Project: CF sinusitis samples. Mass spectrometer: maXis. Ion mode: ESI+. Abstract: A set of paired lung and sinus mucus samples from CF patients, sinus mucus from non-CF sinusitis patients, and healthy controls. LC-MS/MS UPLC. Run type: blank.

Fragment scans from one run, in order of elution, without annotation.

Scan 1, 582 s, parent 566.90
"m/z","Relative intensity"
"140.97","133"
"158.97","715"
"200.95","120"
"226.95","1000"
"265.15","131"
"282.31","108"
"294.96","110"
"300.88","127"
"320.87","108"
"366.10","114"
"430.86","141"
"500.35","108"
"542.96","120"
"565.37","129"

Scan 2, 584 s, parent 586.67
"m/z","Relative intensity"
"150.14","464"
"158.96","456"
"226.95","1000"
"227.96","448"
"242.93","456"
"243.94","520"
"268.09","440"
"338.98","400"
"380.92","456"
"434.90","440"
"470.87","440"
"476.90","408"
"506.24","400"
"584.40","480"

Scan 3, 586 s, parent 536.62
"m/z","Relative intensity"
"129.99","95"
"144.98","88"
"158.96","88"
"162.94","98"
"218.93","97"
"257.26","88"
"284.30","88"
"333.19","98"
"334.91","86"
"366.91","81"
"380.18","88"
"398.17","81"
"534.83","116"
"536.62","1000"

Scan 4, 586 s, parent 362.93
"m/z","Relative intensity"
"90.97","185"
"143.08","182"
"158.96","1000"
"191.02","170"
"226.96","355"
"230.07","224"
"232.06","166"
"240.06","166"
"242.06","208"
"259.15","166"
"278.91","162"
"322.88","174"
"361.15","212"
"363.24","533"

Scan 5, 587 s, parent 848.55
"m/z","Relative intensity"
"146.97","294"
"166.09","338"
"226.95","397"
"355.95","274"
"430.91","294"
"670.75","309"
"689.73","274"
"689.90","279"
"721.47","515"
"777.62","265"
"780.56","1000"
"781.56","784"
"782.58","373"
"788.55","265"

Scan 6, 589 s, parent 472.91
"m/z","Relative intensity"
"129.98","262"
"135.01","703"
"172.11","251"
"172.65","208"
"200.96","1000"
"226.96","170"
"240.92","239"
"283.12","224"
"330.91","293"
"360.33","189"
"362.87","224"
"406.29","324"
"471.34","262"
"471.39","197"

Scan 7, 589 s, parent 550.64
"m/z","Relative intensity"
"140.97","353"
"158.96","333"
"218.94","359"
"226.95","784"
"230.93","353"
"249.94","346"
"250.20","386"
"299.92","327"
"328.92","340"
"527.97","346"
"528.65","346"
"548.34","438"
"548.85","359"
"550.64","1000"

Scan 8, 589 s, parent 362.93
"m/z","Relative intensity"
"90.97","169"
"158.96","1000"
"159.38","60"
"160.96","123"
"161.02","169"
"226.96","66"
"228.00","116"
"229.24","153"
"230.06","139"
"232.06","139"
"234.94","66"
"242.06","86"
"341.14","116"
"363.25","296"

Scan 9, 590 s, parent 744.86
"m/z","Relative intensity"
"129.99","488"
"184.08","488"
"226.95","829"
"243.94","447"
"292.14","610"
"404.92","683"
"472.92","1000"
"475.03","455"
"540.91","748"
"544.85","455"
"586.84","569"
"603.54","455"
"607.80","480"
"741.56","650"

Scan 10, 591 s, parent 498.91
"m/z","Relative intensity"
"84.55","74"
"90.98","76"
"158.93","77"
"158.97","1000"
"159.97","86"
"203.11","91"
"211.09","85"
"217.08","77"
"226.95","670"
"246.89","79"
"283.11","74"
"298.92","98"
"322.87","152"
"498.81","85"

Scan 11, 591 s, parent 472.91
"m/z","Relative intensity"
"116.05","386"
"121.06","333"
"129.99","368"
"135.00","438"
"136.05","351"
"140.96","447"
"200.95","710"
"226.95","1000"
"243.94","421"
"247.17","377"
"387.11","456"
"402.88","360"
"471.33","631"
"473.26","553"

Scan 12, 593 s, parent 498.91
"m/z","Relative intensity"
"90.98","117"
"132.99","127"
"158.97","1000"
"159.16","98"
"160.04","111"
"181.09","113"
"226.96","561"
"227.96","176"
"277.11","98"
"277.18","104"
"300.88","115"
"333.24","115"
"389.82","100"
"497.27","109"

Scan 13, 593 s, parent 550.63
"m/z","Relative intensity"
"158.97","136"
"226.94","154"
"227.97","209"
"256.27","144"
"298.91","160"
"300.92","123"
"316.96","144"
"329.18","147"
"337.13","149"
"414.27","152"
"421.82","167"
"528.28","154"
"550.63","1000"
"550.97","196"

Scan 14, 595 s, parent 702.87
"m/z","Relative intensity"
"158.97","134"
"165.14","108"
"184.08","264"
"216.92","93"
"226.95","1000"
"235.09","95"
"294.94","515"
"362.93","336"
"430.92","133"
"434.92","95"
"496.26","97"
"504.88","93"
"670.40","90"
"670.93","120"

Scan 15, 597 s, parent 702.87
"m/z","Relative intensity"
"158.96","124"
"184.08","79"
"187.06","70"
"200.96","86"
"226.95","1000"
"294.94","141"
"295.94","77"
"362.93","375"
"399.22","70"
"430.92","151"
"455.84","71"
"456.83","72"
"559.30","81"
"659.32","71"

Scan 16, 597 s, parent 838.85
"m/z","Relative intensity"
"184.07","190"
"226.95","451"
"294.95","329"
"295.95","118"
"311.94","129"
"362.93","498"
"430.92","1000"
"431.92","167"
"498.90","234"
"566.90","243"
"661.79","143"
"667.29","122"
"692.80","120"
"813.77","120"

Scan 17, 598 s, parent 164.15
"m/z","Relative intensity"
"91.05","125"
"106.07","123"
"119.06","123"
"120.08","107"
"121.09","217"
"122.11","115"
"134.10","1000"
"135.11","623"
"136.11","209"
"146.10","123"
"147.10","205"
"148.11","395"
"149.12","379"
"164.15","234"

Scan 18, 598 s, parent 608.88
"m/z","Relative intensity"
"129.99","175"
"135.00","320"
"158.97","185"
"200.95","1000"
"202.96","185"
"226.95","244"
"265.97","148"
"310.93","138"
"311.31","135"
"336.93","273"
"476.30","187"
"586.65","192"
"589.70","138"
"609.25","150"

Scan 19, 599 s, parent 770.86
"m/z","Relative intensity"
"146.98","161"
"164.01","296"
"184.08","464"
"226.95","1000"
"294.94","191"
"336.93","161"
"362.93","451"
"430.91","679"
"442.25","145"
"494.35","151"
"573.90","168"
"662.74","158"
"752.79","184"
"770.85","161"

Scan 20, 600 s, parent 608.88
"m/z","Relative intensity"
"158.96","280"
"174.96","183"
"200.95","1000"
"202.96","150"
"216.93","153"
"226.96","159"
"249.16","207"
"251.09","218"
"265.97","602"
"270.98","310"
"336.92","487"
"338.94","162"
"404.92","168"
"606.71","209"

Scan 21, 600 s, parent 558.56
"m/z","Relative intensity"
"129.99","325"
"158.96","255"
"158.98","290"
"200.95","700"
"226.95","380"
"240.93","240"
"242.92","240"
"308.91","340"
"310.91","295"
"368.21","280"
"378.91","280"
"421.88","250"
"558.49","295"
"558.56","1000"

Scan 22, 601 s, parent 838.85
"m/z","Relative intensity"
"177.21","242"
"226.95","856"
"294.94","594"
"362.93","537"
"430.85","246"
"430.92","1000"
"498.91","541"
"603.26","229"
"623.29","238"
"653.58","262"
"706.70","225"
"721.49","291"
"768.54","246"
"780.56","242"

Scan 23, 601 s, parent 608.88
"m/z","Relative intensity"
"129.99","160"
"174.95","177"
"200.95","1000"
"203.07","140"
"226.95","232"
"249.16","133"
"252.14","140"
"270.99","160"
"334.01","128"
"347.93","128"
"413.28","128"
"590.62","148"
"606.63","140"
"606.93","133"

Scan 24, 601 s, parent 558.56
"m/z","Relative intensity"
"200.96","421"
"216.93","333"
"226.96","346"
"240.92","384"
"267.05","365"
"285.11","327"
"330.89","742"
"332.88","346"
"383.85","377"
"453.00","314"
"515.32","327"
"525.34","440"
"558.51","321"
"558.57","1000"

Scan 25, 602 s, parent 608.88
"m/z","Relative intensity"
"131.00","118"
"175.45","131"
"195.11","149"
"197.97","118"
"200.96","1000"
"226.95","182"
"248.13","120"
"268.94","155"
"270.98","269"
"336.93","304"
"362.93","127"
"378.97","125"
"477.34","140"
"605.74","136"

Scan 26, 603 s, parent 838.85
"m/z","Relative intensity"
"146.99","206"
"158.97","216"
"184.07","244"
"213.38","226"
"226.95","847"
"233.12","240"
"237.11","226"
"270.99","240"
"362.93","878"
"430.92","1000"
"498.91","272"
"668.80","209"
"752.57","206"
"782.58","230"

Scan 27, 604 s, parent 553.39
"m/z","Relative intensity"
"156.14","146"
"196.11","177"
"216.92","295"
"226.96","177"
"244.89","141"
"253.15","169"
"312.87","160"
"313.19","1000"
"314.19","169"
"401.90","141"
"498.82","141"
"528.28","160"
"536.35","174"
"550.64","256"

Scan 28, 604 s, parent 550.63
"m/z","Relative intensity"
"200.95","164"
"226.95","384"
"227.96","180"
"263.20","204"
"267.11","177"
"283.00","183"
"313.18","873"
"366.91","180"
"483.93","201"
"487.13","173"
"527.97","192"
"548.34","161"
"548.39","177"
"550.63","1000"

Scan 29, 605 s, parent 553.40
"m/z","Relative intensity"
"116.39","181"
"135.01","310"
"158.97","181"
"226.95","399"
"263.20","247"
"266.96","172"
"274.82","201"
"313.18","1000"
"333.22","158"
"416.88","167"
"550.63","443"
"551.36","250"
"551.64","469"
"553.40","497"

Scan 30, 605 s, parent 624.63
"m/z","Relative intensity"
"107.97","160"
"129.99","172"
"200.96","469"
"216.93","234"
"227.96","163"
"270.97","166"
"311.29","499"
"340.36","282"
"341.37","603"
"358.37","172"
"358.49","193"
"422.88","187"
"601.35","172"
"624.64","1000"

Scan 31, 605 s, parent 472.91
"m/z","Relative intensity"
"123.04","167"
"129.99","172"
"135.01","284"
"158.97","447"
"200.42","161"
"200.95","1000"
"226.96","190"
"265.96","152"
"266.97","155"
"270.98","263"
"286.06","155"
"323.16","167"
"470.33","178"
"471.34","143"

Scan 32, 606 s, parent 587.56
"m/z","Relative intensity"
"150.13","138"
"209.08","110"
"240.92","101"
"244.98","138"
"267.11","144"
"276.94","101"
"298.93","103"
"363.82","131"
"385.18","153"
"459.30","125"
"483.27","108"
"499.51","133"
"587.55","1000"
"587.68","105"

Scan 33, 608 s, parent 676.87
"m/z","Relative intensity"
"135.00","361"
"158.97","172"
"200.95","1000"
"202.97","211"
"226.95","660"
"265.96","288"
"270.98","438"
"292.92","175"
"310.93","193"
"319.17","186"
"336.93","365"
"390.86","179"
"404.92","179"
"416.82","186"

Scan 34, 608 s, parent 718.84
"m/z","Relative intensity"
"158.97","297"
"226.96","881"
"242.93","567"
"295.95","324"
"301.21","406"
"308.92","449"
"310.93","1000"
"330.89","313"
"331.88","313"
"360.31","313"
"385.24","389"
"462.89","341"
"540.80","373"
"558.83","384"

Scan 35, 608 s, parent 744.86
"m/z","Relative intensity"
"158.97","278"
"184.08","213"
"200.96","1000"
"201.95","155"
"226.95","384"
"265.97","217"
"336.93","440"
"338.93","152"
"374.70","140"
"394.19","176"
"401.94","142"
"472.90","266"
"546.10","155"
"590.77","150"

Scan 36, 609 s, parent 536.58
"m/z","Relative intensity"
"129.99","139"
"158.96","60"
"197.98","60"
"226.95","65"
"236.14","52"
"256.27","78"
"264.92","57"
"265.96","163"
"284.30","152"
"366.90","56"
"403.22","81"
"468.25","83"
"536.21","64"
"536.58","1000"

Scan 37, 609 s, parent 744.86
"m/z","Relative intensity"
"129.99","613"
"158.96","426"
"184.08","645"
"200.95","703"
"226.95","942"
"265.97","419"
"266.98","484"
"270.98","503"
"336.93","1000"
"472.90","568"
"538.33","374"
"721.47","381"
"742.52","652"
"744.49","484"

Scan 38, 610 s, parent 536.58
"m/z","Relative intensity"
"135.00","99"
"158.97","153"
"200.95","159"
"224.19","79"
"226.95","74"
"255.28","81"
"282.31","140"
"284.29","143"
"334.93","79"
"401.31","78"
"470.34","77"
"513.62","87"
"534.79","78"
"536.59","1000"

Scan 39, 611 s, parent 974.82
"m/z","Relative intensity"
"226.96","819"
"228.96","384"
"347.08","398"
"362.95","489"
"430.92","624"
"498.91","368"
"511.91","406"
"536.58","398"
"566.90","1000"
"568.89","511"
"772.90","534"
"813.76","579"
"814.48","391"
"852.73","398"

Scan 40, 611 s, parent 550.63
"m/z","Relative intensity"
"158.97","177"
"211.14","173"
"265.97","211"
"281.95","194"
"282.31","190"
"313.19","163"
"328.94","228"
"347.08","177"
"366.90","180"
"413.18","163"
"492.55","238"
"527.96","231"
"547.41","173"
"550.63","1000"

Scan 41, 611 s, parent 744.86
"m/z","Relative intensity"
"138.13","258"
"158.96","476"
"200.96","480"
"226.96","538"
"242.93","253"
"268.94","258"
"270.98","431"
"271.99","284"
"336.93","1000"
"404.94","440"
"441.30","258"
"472.91","289"
"574.49","280"
"592.80","271"

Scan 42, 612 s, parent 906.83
"m/z","Relative intensity"
"184.07","239"
"226.96","224"
"242.92","205"
"362.93","1000"
"430.92","691"
"432.92","216"
"498.91","548"
"503.93","201"
"540.88","224"
"566.89","344"
"636.89","201"
"761.20","205"
"780.59","266"
"895.26","290"

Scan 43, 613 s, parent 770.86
"m/z","Relative intensity"
"108.08","74"
"226.95","1000"
"230.08","75"
"294.94","182"
"362.93","428"
"363.95","71"
"380.07","66"
"414.28","83"
"430.91","166"
"577.28","89"
"680.75","69"
"714.42","81"
"737.30","84"
"770.54","68"

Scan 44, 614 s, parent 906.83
"m/z","Relative intensity"
"181.09","144"
"184.07","130"
"200.62","133"
"200.96","146"
"216.92","165"
"226.96","393"
"309.04","140"
"362.93","279"
"372.24","174"
"430.92","1000"
"498.91","193"
"566.90","309"
"716.27","170"
"770.37","156"

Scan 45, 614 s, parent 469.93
"m/z","Relative intensity"
"129.99","469"
"158.97","276"
"197.98","526"
"200.95","960"
"226.95","390"
"239.13","276"
"255.12","404"
"265.96","1000"
"308.91","316"
"385.17","263"
"467.31","276"
"468.31","333"
"469.60","303"
"469.92","294"

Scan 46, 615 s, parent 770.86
"m/z","Relative intensity"
"107.96","139"
"158.97","121"
"184.07","218"
"200.96","175"
"226.95","1000"
"228.96","251"
"271.98","156"
"294.95","302"
"362.87","114"
"362.93","320"
"430.92","318"
"478.91","127"
"603.53","135"
"729.50","123"

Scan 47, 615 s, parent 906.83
"m/z","Relative intensity"
"129.99","270"
"184.08","254"
"216.92","286"
"226.96","460"
"294.94","564"
"304.98","286"
"362.93","786"
"363.94","270"
"364.93","282"
"430.92","1000"
"498.91","504"
"566.89","298"
"635.88","339"
"664.83","254"

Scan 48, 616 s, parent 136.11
"m/z","Relative intensity"
"92.05","50"
"93.06","53"
"103.05","51"
"106.07","234"
"107.07","61"
"116.05","69"
"118.07","50"
"119.07","109"
"120.08","778"
"121.09","1000"
"122.09","208"
"123.10","102"
"134.10","175"
"136.11","362"

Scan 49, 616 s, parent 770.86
"m/z","Relative intensity"
"158.97","94"
"184.07","81"
"226.95","1000"
"227.96","78"
"294.94","220"
"362.93","756"
"363.93","78"
"430.92","373"
"498.91","98"
"505.89","80"
"534.86","94"
"636.73","83"
"706.92","83"
"729.48","78"

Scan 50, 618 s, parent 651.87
"m/z","Relative intensity"
"158.96","636"
"200.95","417"
"226.96","1000"
"243.95","430"
"282.32","510"
"294.25","444"
"294.84","430"
"311.93","384"
"368.38","384"
"396.16","477"
"448.85","397"
"504.81","391"
"522.60","411"
"649.46","437"

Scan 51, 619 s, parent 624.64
"m/z","Relative intensity"
"107.97","173"
"129.99","239"
"158.97","334"
"200.96","403"
"216.93","391"
"218.92","224"
"226.96","257"
"268.94","227"
"270.99","188"
"311.30","284"
"340.36","304"
"354.90","182"
"524.34","176"
"624.63","1000"

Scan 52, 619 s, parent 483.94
"m/z","Relative intensity"
"179.08","345"
"188.90","333"
"210.95","316"
"260.95","339"
"349.88","374"
"353.97","374"
"428.14","316"
"467.75","398"
"481.27","550"
"481.56","310"
"483.93","1000"
"483.95","433"
"484.08","275"
"484.24","374"

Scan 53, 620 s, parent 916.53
"m/z","Relative intensity"
"226.95","1000"
"235.11","509"
"381.30","767"
"420.89","474"
"553.40","474"
"558.57","517"
"647.88","535"
"760.84","474"
"780.57","767"
"781.56","681"
"810.79","491"
"848.55","811"
"914.66","672"
"916.54","509"

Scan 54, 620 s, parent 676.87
"m/z","Relative intensity"
"158.97","347"
"200.96","387"
"226.95","400"
"267.97","175"
"270.98","241"
"336.93","1000"
"404.92","753"
"469.92","253"
"472.91","434"
"500.82","181"
"512.85","181"
"540.89","278"
"619.77","206"
"663.47","184"

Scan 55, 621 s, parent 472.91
"m/z","Relative intensity"
"89.06","421"
"123.04","661"
"123.10","421"
"129.99","1000"
"135.01","661"
"184.89","604"
"200.95","901"
"232.90","496"
"277.06","413"
"284.02","413"
"334.86","488"
"446.84","455"
"471.34","653"
"471.36","430"

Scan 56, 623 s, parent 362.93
"m/z","Relative intensity"
"90.98","1000"
"133.96","297"
"158.97","515"
"159.97","321"
"167.15","309"
"219.11","273"
"226.95","527"
"230.06","297"
"240.13","279"
"244.09","466"
"297.13","327"
"300.88","267"
"361.27","315"
"363.25","303"

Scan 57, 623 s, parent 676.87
"m/z","Relative intensity"
"158.97","296"
"200.96","1000"
"218.11","188"
"226.95","444"
"265.97","247"
"268.94","191"
"270.98","170"
"271.99","188"
"320.86","170"
"336.93","861"
"404.92","358"
"498.83","179"
"535.28","182"
"606.83","173"

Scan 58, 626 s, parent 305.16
"m/z","Relative intensity"
"91.06","136"
"203.14","105"
"212.24","1000"
"212.43","42"
"213.25","290"
"261.15","52"
"267.14","206"
"271.13","182"
"303.18","182"
"305.16","427"
"305.21","140"
"305.30","147"

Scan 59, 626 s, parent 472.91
"m/z","Relative intensity"
"132.99","255"
"135.00","1000"
"140.96","245"
"194.08","245"
"197.97","250"
"200.95","546"
"202.96","271"
"237.11","296"
"270.97","224"
"286.03","235"
"321.21","286"
"438.42","311"
"471.30","230"
"471.35","281"

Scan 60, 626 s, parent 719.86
"m/z","Relative intensity"
"129.99","125"
"226.95","1000"
"227.97","151"
"242.93","153"
"244.93","123"
"261.05","134"
"360.93","140"
"365.13","142"
"378.91","140"
"393.12","131"
"465.21","138"
"488.85","138"
"648.58","127"
"680.52","144"

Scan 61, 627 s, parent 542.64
"m/z","Relative intensity"
"90.98","184"
"135.00","190"
"200.96","1000"
"226.95","203"
"235.10","174"
"243.95","174"
"268.94","206"
"270.98","585"
"336.92","316"
"337.12","234"
"498.93","215"
"540.87","260"
"542.64","212"
"542.97","177"

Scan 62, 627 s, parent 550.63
"m/z","Relative intensity"
"158.96","306"
"200.96","267"
"226.95","589"
"313.18","267"
"348.01","333"
"366.89","406"
"412.90","272"
"466.11","311"
"472.92","344"
"481.01","294"
"520.34","417"
"548.57","283"
"548.86","261"
"550.63","1000"

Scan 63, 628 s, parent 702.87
"m/z","Relative intensity"
"158.96","298"
"159.98","53"
"184.08","64"
"200.96","100"
"226.95","1000"
"294.94","135"
"337.28","52"
"362.93","285"
"429.87","52"
"430.92","162"
"589.50","63"
"638.76","64"
"670.86","62"
"670.90","58"

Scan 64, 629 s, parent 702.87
"m/z","Relative intensity"
"158.97","144"
"164.14","63"
"184.08","80"
"226.95","1000"
"227.97","56"
"263.13","62"
"295.95","70"
"336.93","73"
"339.30","63"
"362.93","254"
"363.93","58"
"364.93","60"
"430.27","59"
"430.92","78"

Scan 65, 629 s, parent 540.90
"m/z","Relative intensity"
"132.99","136"
"135.01","258"
"158.97","134"
"195.10","147"
"197.99","118"
"200.95","450"
"201.00","124"
"247.10","127"
"268.96","143"
"270.98","215"
"298.92","118"
"383.87","124"
"538.31","161"
"541.13","1000"

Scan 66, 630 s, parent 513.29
"m/z","Relative intensity"
"158.97","403"
"179.11","309"
"197.08","321"
"226.95","1000"
"239.96","470"
"242.93","525"
"243.94","398"
"255.13","309"
"381.30","354"
"510.57","707"
"511.23","326"
"511.44","359"
"511.57","376"
"513.29","381"

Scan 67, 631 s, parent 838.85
"m/z","Relative intensity"
"115.07","167"
"158.96","278"
"226.95","1000"
"227.96","178"
"229.71","162"
"301.23","170"
"362.93","515"
"430.92","959"
"431.93","178"
"498.90","194"
"507.16","178"
"549.14","167"
"558.56","205"
"566.89","302"

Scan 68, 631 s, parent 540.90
"m/z","Relative intensity"
"129.99","207"
"132.97","180"
"135.00","475"
"200.95","1000"
"226.95","341"
"244.89","218"
"270.98","280"
"282.29","207"
"330.89","180"
"380.98","199"
"506.82","245"
"536.17","192"
"539.20","234"
"541.12","778"

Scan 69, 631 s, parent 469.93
"m/z","Relative intensity"
"129.99","1000"
"131.00","185"
"132.19","138"
"158.96","228"
"200.96","211"
"201.47","138"
"211.12","194"
"226.95","203"
"235.14","224"
"298.05","198"
"352.89","233"
"370.88","155"
"466.87","181"
"467.33","233"

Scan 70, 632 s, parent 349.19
"m/z","Relative intensity"
"249.16","46"
"337.17","130"
"347.19","211"
"347.59","73"
"349.19","1000"

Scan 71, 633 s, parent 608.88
"m/z","Relative intensity"
"135.00","88"
"150.13","102"
"158.96","136"
"200.95","1000"
"226.95","150"
"235.00","88"
"242.92","91"
"265.96","267"
"270.98","186"
"284.29","177"
"336.93","319"
"399.87","94"
"542.86","94"
"587.33","96"

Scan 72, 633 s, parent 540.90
"m/z","Relative intensity"
"129.99","339"
"135.01","316"
"200.95","1000"
"203.03","195"
"226.95","203"
"265.96","153"
"330.90","150"
"342.95","142"
"471.33","139"
"473.29","139"
"493.54","171"
"540.86","195"
"541.13","419"
"541.26","150"

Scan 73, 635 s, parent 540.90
"m/z","Relative intensity"
"200.96","1000"
"226.95","167"
"235.13","128"
"260.92","143"
"265.96","222"
"266.14","153"
"270.97","273"
"324.38","140"
"336.93","424"
"499.27","170"
"537.60","145"
"538.57","145"
"540.86","163"
"541.13","177"

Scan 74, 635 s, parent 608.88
"m/z","Relative intensity"
"111.12","89"
"135.01","163"
"197.98","164"
"200.95","1000"
"210.06","92"
"216.92","90"
"226.95","201"
"265.97","191"
"270.98","180"
"283.26","90"
"336.93","164"
"354.98","95"
"381.93","86"
"608.87","86"

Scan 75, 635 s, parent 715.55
"m/z","Relative intensity"
"130.16","131"
"158.96","131"
"226.96","208"
"309.99","129"
"375.90","99"
"379.28","143"
"443.94","119"
"459.08","113"
"472.91","206"
"561.29","119"
"603.83","101"
"647.57","1000"
"648.57","539"
"649.57","101"

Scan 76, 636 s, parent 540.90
"m/z","Relative intensity"
"129.99","196"
"135.00","454"
"136.00","178"
"158.96","294"
"197.98","187"
"200.95","1000"
"226.95","151"
"227.96","193"
"282.32","184"
"306.19","151"
"537.60","300"
"538.29","181"
"540.89","187"
"541.13","151"

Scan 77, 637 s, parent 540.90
"m/z","Relative intensity"
"129.99","128"
"135.01","112"
"158.97","109"
"197.98","128"
"200.95","1000"
"204.83","107"
"226.95","110"
"265.97","157"
"270.98","453"
"336.92","339"
"357.14","110"
"537.59","219"
"538.59","188"
"538.81","124"

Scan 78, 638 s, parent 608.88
"m/z","Relative intensity"
"123.12","136"
"129.98","233"
"197.97","139"
"200.95","1000"
"226.95","346"
"335.93","139"
"351.17","149"
"404.92","146"
"435.33","158"
"506.58","141"
"521.60","228"
"556.84","158"
"587.33","146"
"606.58","141"

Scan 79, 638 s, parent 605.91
"m/z","Relative intensity"
"129.99","257"
"158.97","408"
"197.98","214"
"200.95","1000"
"226.95","673"
"248.10","202"
"264.97","214"
"265.96","459"
"268.93","210"
"307.15","210"
"329.25","195"
"330.90","222"
"336.93","280"
"547.38","218"

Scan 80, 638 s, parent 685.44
"m/z","Relative intensity"
"135.00","544"
"150.13","947"
"152.11","509"
"242.04","491"
"264.96","438"
"390.30","456"
"397.19","430"
"423.20","482"
"479.34","456"
"550.81","500"
"582.85","438"
"683.28","509"
"683.45","447"
"685.44","1000"

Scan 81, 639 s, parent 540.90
"m/z","Relative intensity"
"129.99","142"
"135.01","225"
"138.13","150"
"150.13","147"
"158.97","370"
"200.95","1000"
"201.95","156"
"203.00","145"
"226.95","214"
"242.28","164"
"514.98","166"
"537.59","166"
"537.78","161"
"538.31","147"

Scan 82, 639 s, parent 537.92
"m/z","Relative intensity"
"129.99","378"
"200.95","1000"
"211.11","272"
"226.96","338"
"227.97","236"
"265.97","559"
"266.96","163"
"330.26","154"
"336.93","375"
"364.96","154"
"401.07","172"
"503.30","157"
"536.34","175"
"537.60","254"

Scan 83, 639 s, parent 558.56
"m/z","Relative intensity"
"129.99","481"
"158.96","321"
"200.95","255"
"226.95","1000"
"290.88","269"
"298.93","321"
"309.92","307"
"312.88","292"
"324.94","264"
"348.91","278"
"420.86","302"
"452.29","278"
"488.84","302"
"513.28","269"

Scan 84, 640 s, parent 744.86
"m/z","Relative intensity"
"158.97","567"
"200.95","1000"
"226.96","513"
"265.97","375"
"268.98","283"
"270.98","321"
"336.93","529"
"362.93","350"
"404.92","538"
"405.92","246"
"430.94","267"
"474.94","262"
"655.83","271"
"744.84","262"

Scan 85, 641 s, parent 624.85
"m/z","Relative intensity"
"158.97","593"
"200.95","616"
"218.92","768"
"226.95","1000"
"237.15","732"
"265.97","698"
"298.92","628"
"310.34","686"
"430.91","570"
"450.81","686"
"570.83","558"
"586.22","570"
"609.83","674"
"624.64","791"

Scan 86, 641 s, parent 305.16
"m/z","Relative intensity"
"164.12","366"
"178.17","273"
"181.01","306"
"212.24","803"
"213.85","142"
"214.92","126"
"215.19","87"
"290.17","180"
"305.17","1000"
"305.21","306"
"305.31","148"
"305.52","87"

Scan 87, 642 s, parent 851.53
"m/z","Relative intensity"
"158.97","642"
"179.07","226"
"184.07","253"
"226.95","1000"
"227.96","253"
"239.97","245"
"242.93","438"
"258.12","253"
"336.93","230"
"602.85","392"
"612.81","226"
"647.56","419"
"780.56","472"
"781.56","279"

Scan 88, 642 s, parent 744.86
"m/z","Relative intensity"
"200.96","584"
"226.96","1000"
"235.00","416"
"254.29","463"
"265.96","591"
"271.00","356"
"333.95","443"
"336.93","960"
"401.96","362"
"404.92","591"
"406.96","356"
"497.00","376"
"517.31","362"
"744.86","497"

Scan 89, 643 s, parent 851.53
"m/z","Relative intensity"
"158.97","474"
"172.07","201"
"226.95","1000"
"227.96","190"
"265.97","204"
"378.90","223"
"412.94","171"
"602.83","168"
"624.82","193"
"647.57","336"
"663.66","182"
"698.98","218"
"721.46","229"
"780.56","394"

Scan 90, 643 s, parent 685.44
"m/z","Relative intensity"
"135.00","366"
"150.13","522"
"158.97","468"
"216.93","249"
"226.95","1000"
"263.12","263"
"295.13","278"
"366.91","371"
"416.30","351"
"480.84","283"
"491.27","254"
"533.37","288"
"583.91","259"
"685.44","659"

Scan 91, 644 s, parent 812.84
"m/z","Relative intensity"
"135.00","174"
"150.13","1000"
"151.13","184"
"158.96","184"
"226.95","276"
"233.12","171"
"265.97","260"
"336.93","429"
"338.97","166"
"362.93","171"
"401.94","295"
"404.92","421"
"472.90","184"
"474.94","158"
